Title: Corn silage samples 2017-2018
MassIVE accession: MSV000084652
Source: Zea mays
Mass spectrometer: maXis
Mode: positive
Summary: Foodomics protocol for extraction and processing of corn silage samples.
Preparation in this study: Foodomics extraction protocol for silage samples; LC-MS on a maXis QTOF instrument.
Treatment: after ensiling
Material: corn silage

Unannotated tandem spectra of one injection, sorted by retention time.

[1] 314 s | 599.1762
Peak,m/z,Abund
1,123.0430,4
2,137.0606,5
3,179.0712,3
4,209.0797,4
5,315.0526,6
6,315.0924,4
7,329.0652,10
8,331.0827,100
9,332.0860,21
10,333.0900,4
11,351.2148,6
12,355.2501,4
13,367.1785,5
14,385.1902,6
15,462.0946,21
16,463.0997,5
17,597.1635,4
18,599.1795,4

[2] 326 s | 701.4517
Peak,m/z,Abund
1,123.0415,12
2,137.0578,12
3,151.0765,11
4,209.0788,14
5,251.0929,15
6,331.0831,13
7,353.2301,26
8,355.2475,25
9,367.1786,14
10,369.1967,100
11,370.2020,29
12,371.1703,11
13,371.2119,96
14,373.1986,11
15,375.2084,11
16,387.2063,97
17,389.2205,49
18,699.4387,20

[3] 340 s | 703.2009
Peak,m/z,Abund
1,123.0423,4
2,147.0449,26
3,153.0209,5
4,177.0560,38
5,178.0617,5
6,179.0708,10
7,197.0784,4
8,209.0801,7
9,237.1117,3
10,241.0524,3
11,329.0667,32
12,330.0699,4
13,331.0834,100
14,332.0871,18
15,459.1089,17
16,460.1134,7
17,491.1324,4
18,521.1456,3

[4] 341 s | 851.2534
Peak,m/z,Abund
1,123.0427,7
2,137.0601,8
3,147.0452,100
4,148.0483,11
5,179.0703,7
6,207.0674,41
7,208.0716,8
8,255.1216,8
9,271.1173,8
10,281.1164,8
11,329.0657,9
12,331.0807,39
13,332.0837,9
14,369.0947,9
15,455.2198,8
16,504.1783,12
17,519.1253,20
18,520.1323,11

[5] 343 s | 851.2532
Peak,m/z,Abund
1,137.0579,9
2,147.0451,100
3,148.0482,10
4,207.0667,36
5,255.1233,7
6,281.1136,7
7,297.1273,9
8,312.1310,9
9,313.1369,7
10,331.0829,36
11,332.0876,16
12,339.1426,7
13,383.1628,7
14,503.1688,6
15,504.1788,9
16,519.1279,23
17,520.1332,8
18,849.4343,7

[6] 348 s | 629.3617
Peak,m/z,Abund
1,123.0430,9
2,123.0832,6
3,137.0607,7
4,181.0871,11
5,193.0837,8
6,197.0835,7
7,209.0801,12
8,211.0943,7
9,237.1062,7
10,265.1059,7
11,269.1363,7
12,295.1139,7
13,323.1436,7
14,335.1839,6
15,337.1624,6
16,341.1541,9
17,351.1755,6
18,629.3669,100

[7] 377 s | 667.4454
Peak,m/z,Abund
1,123.0439,9
2,131.0732,10
3,193.0831,11
4,237.1139,18
5,283.1147,9
6,311.1482,10
7,323.1525,10
8,335.2132,12
9,337.2362,40
10,351.1494,10
11,353.1999,78
12,354.2062,18
13,357.1518,16
14,359.2170,15
15,371.2130,100
16,372.2155,19
17,389.2226,16
18,667.4440,18

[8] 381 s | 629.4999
Peak,m/z,Abund
1,97.0661,13
2,123.0412,20
3,123.0809,11
4,137.1311,10
5,149.1338,14
6,169.0897,10
7,197.0815,16
8,209.0808,12
9,237.1174,13
10,261.2220,10
11,279.2331,100
12,280.2365,22
13,280.2687,20
14,297.2406,11
15,311.1466,14
16,315.1925,10
17,337.2359,69
18,338.2375,18

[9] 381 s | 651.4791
Peak,m/z,Abund
1,123.0440,4
2,123.0820,2
3,125.0592,3
4,137.0588,3
5,209.0778,4
6,280.2623,3
7,335.1472,2
8,335.2202,13
9,336.2251,5
10,337.1281,2
11,337.1667,3
12,337.2372,100
13,338.2391,18
14,339.1399,4
15,341.1613,6
16,345.1513,3
17,353.2029,3
18,371.2094,4

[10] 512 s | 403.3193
Peak,m/z,Abund
1,95.0850,5
2,97.0658,4
3,109.1026,4
4,123.0443,13
5,137.0558,8
6,138.0661,5
7,139.1164,5
8,163.0361,4
9,163.0799,5
10,165.0570,7
11,181.0825,5
12,183.0572,5
13,197.0813,10
14,209.0791,4
15,211.0978,4
16,221.1568,5
17,255.1227,5
18,403.3210,100

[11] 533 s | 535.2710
Peak,m/z,Abund
1,123.0443,5
2,181.0867,2
3,193.0850,4
4,195.1008,3
5,197.0801,3
6,293.1408,3
7,355.0706,2
8,434.2423,4
9,435.2590,5
10,436.2563,2
11,447.2169,6
12,448.2198,3
13,506.2326,2
14,507.2761,10
15,508.2744,5
16,533.2556,2
17,533.3831,3
18,535.2723,100

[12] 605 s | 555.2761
Peak,m/z,Abund
1,123.0430,100
2,137.0582,46
3,177.0915,32
4,181.0840,33
5,195.1008,40
6,197.0793,26
7,207.1009,24
8,209.0798,48
9,223.0952,34
10,237.1113,61
11,251.1257,26
12,267.1213,31
13,293.1384,43
14,295.1176,37
15,295.1560,28
16,309.1327,29
17,309.1686,24
18,311.1475,61

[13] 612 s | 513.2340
Peak,m/z,Abund
1,121.0635,37
2,123.0433,100
3,123.0819,39
4,137.0581,72
5,179.0680,41
6,181.0862,47
7,193.0852,47
8,195.1015,26
9,197.0804,81
10,209.0795,93
11,221.1156,37
12,235.1311,35
13,237.1120,74
14,255.1194,41
15,267.1227,72
16,295.1526,39
17,311.1477,35
18,511.2536,32

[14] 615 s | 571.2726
Peak,m/z,Abund
1,123.0432,100
2,137.0573,45
3,181.0851,60
4,193.0856,36
5,195.0994,55
6,197.0817,48
7,209.0790,33
8,235.1306,28
9,237.1107,69
10,267.1206,41
11,283.1183,25
12,295.1557,26
13,309.1704,27
14,311.1473,38
15,323.1493,29
16,325.1641,30
17,329.1569,36
18,571.2772,26

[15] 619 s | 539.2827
Peak,m/z,Abund
1,123.0430,59
2,137.0582,27
3,163.0743,22
4,181.0847,27
5,193.0850,23
6,195.0998,38
7,235.1337,21
8,237.1107,40
9,251.1282,29
10,253.1052,21
11,279.1231,20
12,282.2811,100
13,283.1183,20
14,295.1160,29
15,295.1523,51
16,299.3046,29
17,311.1471,24
18,537.2615,24

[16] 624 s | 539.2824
Peak,m/z,Abund
1,123.0420,32
2,137.0592,14
3,181.0856,24
4,195.1008,17
5,197.0801,14
6,209.0788,18
7,223.0958,14
8,235.1320,14
9,237.1105,34
10,251.1272,23
11,279.1235,16
12,281.2974,21
13,282.2816,100
14,293.1350,14
15,295.1171,25
16,295.1550,25
17,299.3043,19
18,539.2786,18

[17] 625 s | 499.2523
Peak,m/z,Abund
1,109.1020,22
2,121.0622,26
3,123.0428,100
4,123.0818,28
5,137.0581,42
6,181.0856,55
7,193.0838,28
8,195.1020,40
9,197.0797,37
10,209.0792,34
11,223.0936,28
12,235.1341,33
13,237.1112,58
14,251.1265,33
15,253.1046,44
16,267.1220,31
17,295.1541,23
18,309.1681,22

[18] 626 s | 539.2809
Peak,m/z,Abund
1,123.0428,39
2,123.0810,15
3,181.0842,22
4,193.0857,20
5,195.1015,16
6,197.0800,21
7,209.0793,26
8,223.0964,16
9,235.1310,15
10,237.1110,26
11,251.1257,15
12,279.1229,19
13,282.2812,100
14,293.1357,19
15,295.1174,20
16,295.1505,32
17,299.3060,24
18,537.2615,15

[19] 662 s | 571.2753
Peak,m/z,Abund
1,109.0650,32
2,123.0431,100
3,123.0808,41
4,137.0571,49
5,179.0700,42
6,181.0842,49
7,193.0856,31
8,195.0996,46
9,197.0794,42
10,209.0796,32
11,237.1111,38
12,251.1221,30
13,267.1209,40
14,295.1156,33
15,295.1512,38
16,311.1489,64
17,323.1490,28
18,329.1590,46

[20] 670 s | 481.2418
Peak,m/z,Abund
1,123.0428,26
2,123.0818,19
3,137.0572,12
4,137.0982,13
5,153.0530,13
6,181.0867,16
7,193.0855,11
8,209.0800,16
9,223.0947,12
10,224.1190,30
11,225.1245,23
12,235.1300,12
13,237.1116,28
14,249.1116,12
15,251.1250,15
16,295.1532,11
17,374.2255,15
18,479.2796,100

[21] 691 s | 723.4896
Peak,m/z,Abund
1,123.0434,4
2,383.1417,4
3,439.2052,18
4,440.2066,5
5,495.2670,82
6,496.2699,30
7,497.2682,5
8,551.3289,100
9,552.3325,39
10,553.3354,7
11,607.3920,98
12,608.3954,38
13,609.3933,7
14,663.4523,66
15,664.4549,29
16,665.4559,9
17,685.4335,58
18,686.4395,17

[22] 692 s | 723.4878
Peak,m/z,Abund
1,123.0430,3
2,383.1432,4
3,439.2051,20
4,440.2087,4
5,495.2668,95
6,496.2700,25
7,497.2713,4
8,551.3290,100
9,552.3333,38
10,553.3383,7
11,607.3903,89
12,608.3942,35
13,609.3979,9
14,663.4520,59
15,664.4564,29
16,665.4608,7
17,685.4354,54
18,686.4386,17

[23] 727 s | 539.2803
Peak,m/z,Abund
1,123.0430,34
2,137.0574,22
3,181.0852,22
4,193.0837,18
5,195.1000,19
6,209.0800,19
7,221.1169,24
8,223.0950,16
9,235.1302,21
10,237.1107,30
11,251.1261,24
12,281.2969,19
13,282.2808,100
14,283.2846,23
15,295.1180,22
16,295.1533,21
17,299.3057,21
18,537.2614,17

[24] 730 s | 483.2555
Peak,m/z,Abund
1,123.0422,94
2,137.0589,43
3,177.0927,29
4,179.0688,50
5,181.0837,35
6,193.0854,45
7,195.1006,42
8,197.0803,27
9,207.1015,27
10,209.0810,66
11,223.0958,44
12,235.1322,42
13,237.1120,100
14,251.1246,47
15,277.1421,30
16,293.1374,28
17,295.1555,76
18,481.2381,50

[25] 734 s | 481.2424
Peak,m/z,Abund
1,123.0423,92
2,137.0587,46
3,163.0744,28
4,181.0858,47
5,193.0837,76
6,195.1021,29
7,209.0795,48
8,221.1154,29
9,223.0967,38
10,235.1316,43
11,237.1110,100
12,251.1277,35
13,265.1060,30
14,277.1421,29
15,293.1370,30
16,295.1527,31
17,351.1802,30
18,479.2747,33

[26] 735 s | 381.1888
Peak,m/z,Abund
1,121.0633,44
2,123.0432,66
3,137.0586,31
4,179.0698,39
5,181.0849,30
6,193.0860,27
7,195.0993,41
8,197.0807,19
9,209.0801,100
10,221.1131,21
11,223.0942,42
12,235.1324,19
13,237.1113,40
14,321.1339,42
15,323.1455,25
16,379.1706,39
17,379.2058,24
18,381.1899,59

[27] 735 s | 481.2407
Peak,m/z,Abund
1,123.0429,88
2,137.0590,47
3,179.0689,36
4,181.0848,49
5,193.0849,64
6,195.0990,47
7,207.1003,32
8,209.0780,53
9,223.0956,34
10,235.1330,45
11,237.1110,100
12,251.1275,34
13,253.1038,37
14,277.1428,37
15,293.1357,35
16,295.1548,44
17,479.2693,31
18,481.2404,35

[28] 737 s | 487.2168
Peak,m/z,Abund
1,123.0422,85
2,137.0583,41
3,165.0543,16
4,179.0699,19
5,181.0849,53
6,195.0996,24
7,197.0790,44
8,209.0804,100
9,211.0938,21
10,223.0959,51
11,237.1120,20
12,267.1216,30
13,271.1167,16
14,281.1374,19
15,283.1174,35
16,295.1534,17
17,357.1534,18
18,485.2422,19

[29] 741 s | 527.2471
Peak,m/z,Abund
1,123.0427,100
2,137.0584,41
3,163.0766,28
4,179.0694,32
5,181.0862,53
6,193.0855,34
7,195.1012,39
8,197.0811,60
9,209.0811,96
10,221.1185,33
11,223.0941,37
12,237.1107,51
13,255.1215,31
14,265.1053,31
15,267.1219,43
16,279.1187,29
17,283.1179,57
18,295.1492,29

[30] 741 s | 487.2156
Peak,m/z,Abund
1,123.0428,80
2,137.0582,44
3,165.0517,21
4,181.0867,25
5,183.0635,17
6,193.0844,27
7,195.0983,33
8,197.0795,72
9,209.0793,100
10,211.0954,23
11,223.0967,23
12,237.1109,27
13,253.1058,19
14,255.1207,18
15,267.1219,21
16,283.1158,30
17,297.1316,23
18,357.1540,17

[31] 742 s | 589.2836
Peak,m/z,Abund
1,123.0425,100
2,137.0584,36
3,179.0689,28
4,181.0836,41
5,197.0795,60
6,209.0787,35
7,211.0935,40
8,237.1116,33
9,251.1260,23
10,255.1200,35
11,293.1380,26
12,295.1525,29
13,311.1464,36
14,329.1578,56
15,587.3058,25
16,587.4662,30
17,587.5438,27
18,589.2835,25

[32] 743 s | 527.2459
Peak,m/z,Abund
1,123.0430,100
2,137.0581,40
3,179.0692,26
4,181.0842,40
5,193.0833,31
6,195.1017,25
7,197.0792,36
8,207.1016,25
9,209.0793,58
10,221.1156,23
11,223.0951,46
12,237.1117,43
13,253.1037,29
14,265.1048,26
15,267.1192,40
16,283.1185,31
17,525.2653,25
18,527.2519,25

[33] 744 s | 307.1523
Peak,m/z,Abund
1,123.0421,9
2,123.0837,9
3,169.0499,8
4,179.0689,18
5,181.0838,10
6,191.0704,14
7,193.0833,18
8,207.1027,10
9,219.1357,10
10,221.1167,14
11,247.0936,31
12,249.1109,85
13,251.0902,17
14,251.1253,57
15,305.1406,27
16,305.1728,54
17,305.2124,21
18,307.1518,100

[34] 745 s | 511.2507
Peak,m/z,Abund
1,123.0427,100
2,137.0586,42
3,177.0903,32
4,179.0692,30
5,181.0849,29
6,193.0842,56
7,195.0992,36
8,197.0794,47
9,207.0987,34
10,209.0806,72
11,237.1098,60
12,251.1266,48
13,265.1054,40
14,267.1228,64
15,293.1378,34
16,295.1552,33
17,509.2623,30
18,511.2527,35

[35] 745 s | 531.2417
Peak,m/z,Abund
1,123.0432,100
2,137.0578,52
3,179.0701,28
4,181.0857,30
5,193.0842,34
6,195.1004,30
7,197.0793,52
8,209.0797,43
9,211.0953,47
10,223.0961,30
11,237.1116,57
12,251.1252,26
13,255.1210,40
14,267.1223,42
15,271.1168,33
16,295.1527,24
17,529.2643,27
18,529.4534,36

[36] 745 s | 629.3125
Peak,m/z,Abund
1,123.0430,100
2,137.0591,55
3,181.0855,55
4,195.1010,37
5,197.0797,77
6,209.0808,73
7,211.0943,33
8,223.0959,34
9,237.1119,59
10,251.1271,37
11,255.1222,37
12,311.1493,47
13,323.1472,70
14,325.1634,43
15,327.1422,39
16,329.1563,79
17,341.1568,33
18,367.1756,32

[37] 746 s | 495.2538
Peak,m/z,Abund
1,123.0430,100
2,137.0583,40
3,179.0688,58
4,181.0848,35
5,193.0848,40
6,197.0801,46
7,209.0797,71
8,223.0956,38
9,237.1108,61
10,249.1108,26
11,251.0919,26
12,251.1268,52
13,267.1214,35
14,293.1369,35
15,295.1169,27
16,295.1535,26
17,493.2304,36
18,495.2559,27

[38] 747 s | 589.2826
Peak,m/z,Abund
1,123.0433,100
2,137.0587,68
3,165.0531,26
4,179.0695,32
5,181.0852,57
6,193.0852,27
7,195.0991,45
8,197.0794,69
9,209.0780,27
10,211.0970,29
11,223.0943,32
12,237.1112,42
13,255.1221,32
14,271.1163,40
15,295.1523,26
16,311.1471,43
17,329.1599,49
18,587.5457,52

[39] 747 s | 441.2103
Peak,m/z,Abund
1,121.0629,22
2,123.0422,100
3,137.0587,29
4,177.0903,20
5,179.0670,37
6,181.0840,33
7,193.0839,37
8,195.1005,28
9,197.0798,38
10,209.0807,74
11,223.0962,23
12,235.1319,34
13,237.1100,54
14,251.1251,33
15,267.1221,19
16,295.1510,23
17,439.2289,30
18,441.2083,24

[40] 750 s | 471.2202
Peak,m/z,Abund
1,121.0637,27
2,123.0427,100
3,137.0585,26
4,163.0756,22
5,165.0518,18
6,179.0688,25
7,181.0845,44
8,193.0852,44
9,197.0803,61
10,207.1028,21
11,209.0808,76
12,211.0930,30
13,223.0961,31
14,237.1106,37
15,251.1264,35
16,267.1201,45
17,281.1361,35
18,283.1141,36

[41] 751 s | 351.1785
Peak,m/z,Abund
1,123.0426,30
2,163.0753,15
3,179.0705,32
4,193.0831,25
5,209.0812,29
6,221.1152,16
7,223.0957,12
8,235.0946,85
9,235.1312,22
10,237.1104,28
11,265.1414,13
12,291.1215,18
13,291.1564,16
14,293.1357,100
15,294.1402,20
16,295.1535,13
17,349.1973,38
18,351.1781,66

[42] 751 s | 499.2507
Peak,m/z,Abund
1,121.0643,30
2,123.0427,100
3,137.0578,58
4,179.0688,45
5,181.0844,69
6,193.0846,52
7,195.1006,48
8,197.0816,40
9,209.0797,69
10,223.0949,37
11,235.1307,40
12,237.1115,87
13,253.1074,45
14,267.1211,51
15,295.1526,50
16,309.1688,34
17,311.1486,38
18,499.2511,30

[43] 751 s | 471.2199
Peak,m/z,Abund
1,123.0426,100
2,137.0571,33
3,163.0728,19
4,179.0718,23
5,181.0844,43
6,191.0691,18
7,193.0857,27
8,195.1009,19
9,197.0788,45
10,209.0796,98
11,223.0952,27
12,237.1122,38
13,251.1265,31
14,265.1052,16
15,267.1224,30
16,281.1369,21
17,283.1187,26
18,469.2506,17

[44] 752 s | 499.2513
Peak,m/z,Abund
1,121.0646,35
2,123.0425,100
3,137.0578,42
4,177.0902,24
5,179.0687,35
6,179.1050,25
7,181.0849,55
8,193.0841,35
9,195.0991,43
10,197.0792,38
11,209.0803,59
12,223.0965,28
13,235.1326,25
14,237.1111,94
15,251.1261,35
16,253.1064,37
17,267.1199,32
18,311.1464,35

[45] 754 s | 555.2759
Peak,m/z,Abund
1,123.0421,100
2,137.0584,38
3,177.0891,28
4,179.0685,36
5,181.0855,58
6,193.0852,24
7,195.1009,40
8,197.0793,48
9,209.0799,44
10,223.0948,30
11,237.1112,66
12,253.1040,37
13,295.1171,34
14,295.1529,40
15,307.1550,28
16,311.1490,39
17,553.2889,30
18,555.2806,27

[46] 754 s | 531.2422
Peak,m/z,Abund
1,123.0424,100
2,137.0592,42
3,165.0522,31
4,179.0690,28
5,181.0840,45
6,193.0838,32
7,195.0988,45
8,197.0796,74
9,209.0794,60
10,211.0940,35
11,237.1115,48
12,251.1273,32
13,253.1069,38
14,267.1199,28
15,271.1160,37
16,283.1154,27
17,529.4263,33
18,529.4547,29

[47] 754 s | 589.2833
Peak,m/z,Abund
1,123.0423,100
2,137.0587,68
3,181.0852,50
4,193.0845,48
5,195.0998,43
6,197.0799,97
7,209.0795,62
8,211.0948,53
9,237.1101,81
10,251.1275,37
11,253.1059,34
12,255.1228,47
13,283.1157,47
14,311.1448,41
15,329.1595,45
16,341.1583,34
17,587.4990,31
18,587.5502,45

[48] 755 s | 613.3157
Peak,m/z,Abund
1,123.0428,100
2,137.0597,49
3,179.0692,42
4,181.0846,53
5,193.0857,35
6,195.1004,43
7,197.0782,72
8,209.0803,70
9,223.0948,38
10,237.1107,65
11,251.1261,49
12,253.1072,42
13,295.1514,43
14,309.1329,32
15,311.1484,82
16,323.1486,32
17,329.1574,42
18,341.1613,32

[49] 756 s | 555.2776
Peak,m/z,Abund
1,123.0431,100
2,137.0582,28
3,181.0833,57
4,193.0850,42
5,195.1006,35
6,197.0787,35
7,209.0793,54
8,223.0964,31
9,235.1319,25
10,237.1113,72
11,251.1281,29
12,253.1029,24
13,267.1210,33
14,293.1417,32
15,295.1168,43
16,295.1539,49
17,309.1678,37
18,311.1486,42

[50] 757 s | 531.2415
Peak,m/z,Abund
1,123.0432,100
2,137.0583,86
3,179.0689,42
4,181.0833,42
5,193.0853,55
6,195.1019,36
7,197.0787,71
8,209.0796,76
9,211.0952,30
10,223.0964,32
11,237.1116,42
12,251.1263,36
13,253.1055,31
14,255.1195,39
15,267.1219,38
16,271.1165,29
17,529.4191,31
18,529.4568,29

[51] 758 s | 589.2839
Peak,m/z,Abund
1,123.0429,100
2,137.0580,61
3,181.0839,56
4,193.0849,59
5,195.0997,48
6,197.0800,86
7,209.0798,62
8,211.0957,43
9,223.0934,36
10,237.1119,59
11,253.1045,52
12,271.1150,33
13,283.1168,50
14,311.1471,49
15,329.1573,71
16,587.3036,31
17,587.4965,32
18,587.5495,66

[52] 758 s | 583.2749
Peak,m/z,Abund
1,123.0421,94
2,137.0580,37
3,179.0703,36
4,193.0844,50
5,195.0991,41
6,197.0794,64
7,209.0796,87
8,211.0934,43
9,223.0959,47
10,237.1113,100
11,267.1216,39
12,283.1173,34
13,295.1522,41
14,311.1489,61
15,323.1470,55
16,325.1627,41
17,329.1581,44
18,581.2741,42

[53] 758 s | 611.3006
Peak,m/z,Abund
1,123.0426,100
2,137.0587,34
3,179.0695,32
4,193.0844,57
5,195.0998,31
6,197.0793,48
7,209.0799,62
8,237.1113,73
9,251.1279,40
10,267.1223,35
11,295.1190,28
12,295.1518,55
13,311.1469,53
14,323.1452,60
15,325.1604,30
16,341.1594,40
17,353.1559,32
18,609.3383,41

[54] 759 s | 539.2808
Peak,m/z,Abund
1,123.0428,100
2,137.0583,34
3,179.0680,31
4,181.0846,41
5,193.0849,41
6,195.0995,38
7,197.0804,33
8,209.0796,57
9,223.0947,36
10,235.1334,34
11,237.1109,75
12,251.1260,40
13,267.1200,32
14,282.2815,32
15,293.1371,29
16,295.1162,39
17,295.1544,57
18,537.2556,29

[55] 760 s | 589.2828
Peak,m/z,Abund
1,123.0432,100
2,137.0584,47
3,179.0688,29
4,181.0851,38
5,193.0843,33
6,195.1002,43
7,197.0799,90
8,209.0804,36
9,223.0961,40
10,237.1114,76
11,251.1273,37
12,255.1195,38
13,271.1169,37
14,283.1151,42
15,293.1368,29
16,311.1444,29
17,329.1586,76
18,587.5490,61

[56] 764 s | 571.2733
Peak,m/z,Abund
1,123.0425,100
2,137.0587,39
3,179.1059,16
4,181.0841,38
5,193.0847,28
6,195.1000,31
7,197.0791,45
8,209.0788,35
9,211.0956,23
10,223.0954,29
11,237.1111,48
12,251.1270,22
13,267.1208,26
14,295.1519,20
15,311.1458,36
16,323.1458,20
17,329.1601,22
18,569.2980,17

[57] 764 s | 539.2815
Peak,m/z,Abund
1,123.0426,100
2,137.0593,49
3,177.0900,46
4,179.0695,44
5,181.0850,48
6,193.0850,58
7,195.0994,49
8,197.0784,53
9,209.0793,74
10,221.1171,38
11,237.1106,78
12,251.1251,54
13,267.1209,45
14,279.1216,51
15,295.1166,42
16,295.1518,53
17,537.2602,56
18,539.2797,42

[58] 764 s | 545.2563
Peak,m/z,Abund
1,123.0430,100
2,137.0577,50
3,181.0843,44
4,193.0847,47
5,197.0789,77
6,209.0801,72
7,211.0938,44
8,223.0945,26
9,237.1105,31
10,251.1266,37
11,255.1198,23
12,267.1207,24
13,283.1171,36
14,295.1530,28
15,297.1310,22
16,311.1485,26
17,325.1642,26
18,543.4368,31

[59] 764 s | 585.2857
Peak,m/z,Abund
1,123.0432,100
2,137.0594,45
3,179.0706,27
4,181.0828,40
5,193.0855,35
6,195.1012,29
7,197.0793,56
8,209.0799,53
9,211.0955,25
10,223.0946,28
11,237.1115,47
12,253.1058,27
13,267.1220,46
14,295.1534,49
15,311.1454,55
16,323.1476,31
17,329.1578,48
18,341.1578,31

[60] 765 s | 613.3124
Peak,m/z,Abund
1,123.0426,94
2,137.0587,54
3,181.0847,100
4,193.0831,43
5,195.0997,59
6,197.0800,49
7,209.0794,91
8,223.0943,37
9,237.1128,60
10,251.1279,61
11,253.1063,45
12,293.1389,47
13,295.1530,81
14,309.1678,41
15,311.1468,58
16,323.1486,41
17,329.1597,47
18,341.1595,46
